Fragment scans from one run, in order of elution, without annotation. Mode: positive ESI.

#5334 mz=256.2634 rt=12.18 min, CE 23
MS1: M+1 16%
256.2631 [100]

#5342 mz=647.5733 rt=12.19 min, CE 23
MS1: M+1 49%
228.9670 [1] 279.2292 [32] 369.3515 [4] 647.5739 [100]

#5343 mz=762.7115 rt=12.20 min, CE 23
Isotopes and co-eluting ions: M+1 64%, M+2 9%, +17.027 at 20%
133.0862 [29] 184.0729 [100] 201.1729 [22] 204.7928 [24] 228.9620 [51] 299.0624 [25] 491.5990 [21] 577.5173 [33]

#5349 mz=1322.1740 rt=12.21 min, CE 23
329.2453 [4] 697.5885 [100] 698.5930 [7]

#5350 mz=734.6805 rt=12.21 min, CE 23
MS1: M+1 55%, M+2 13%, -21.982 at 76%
78.9949 [18] 184.0732 [100] 245.9239 [17] 616.7764 [22]

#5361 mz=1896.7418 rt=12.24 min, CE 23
228.9667 [4] 279.2292 [11] 647.5737 [100] 648.5769 [53] 649.5809 [2]

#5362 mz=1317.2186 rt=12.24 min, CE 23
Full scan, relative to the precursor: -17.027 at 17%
229.7932 [20] 281.9267 [22] 369.3509 [100] 370.3551 [35] 380.7354 [19] 393.2246 [21] 415.4828 [22] 635.2355 [18] 914.7917 [27] 1183.5050 [21]

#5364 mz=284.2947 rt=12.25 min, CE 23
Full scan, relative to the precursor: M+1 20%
284.2947 [100]

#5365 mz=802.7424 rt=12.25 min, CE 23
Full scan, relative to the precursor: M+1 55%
102.1278 [100] 184.0746 [40] 228.9572 [42] 228.9694 [79] 511.5103 [33] 546.9659 [34] 702.4343 [39]

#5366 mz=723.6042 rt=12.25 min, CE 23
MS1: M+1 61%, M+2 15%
355.2606 [11] 723.6036 [100]

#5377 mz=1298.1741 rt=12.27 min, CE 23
228.9684 [4] 305.2452 [7] 647.5742 [10] 673.5881 [100] 674.5929 [9]

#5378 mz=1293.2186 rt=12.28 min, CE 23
202.0594 [3] 203.9559 [3] 228.9585 [5] 228.9725 [5] 246.8553 [3] 258.7203 [3] 369.3513 [100] 370.3551 [4] 626.4927 [3] 1172.8732 [3]

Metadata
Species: Homo sapiens
Mass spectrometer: Thermo Orbitrap Exploris 240
Study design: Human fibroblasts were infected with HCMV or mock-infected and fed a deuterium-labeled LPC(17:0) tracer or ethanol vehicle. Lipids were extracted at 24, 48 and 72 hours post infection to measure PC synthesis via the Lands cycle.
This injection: treatment: HCMV infection (TB40/E-GFP); time: 24 hours post infection; material: cultured fibroblast cells; strain: HFF-hTERT fibroblasts; chromatography: Reversed phase; Phenomenex Kinetex C18 (100 x 2.1mm,2.6um)
Project: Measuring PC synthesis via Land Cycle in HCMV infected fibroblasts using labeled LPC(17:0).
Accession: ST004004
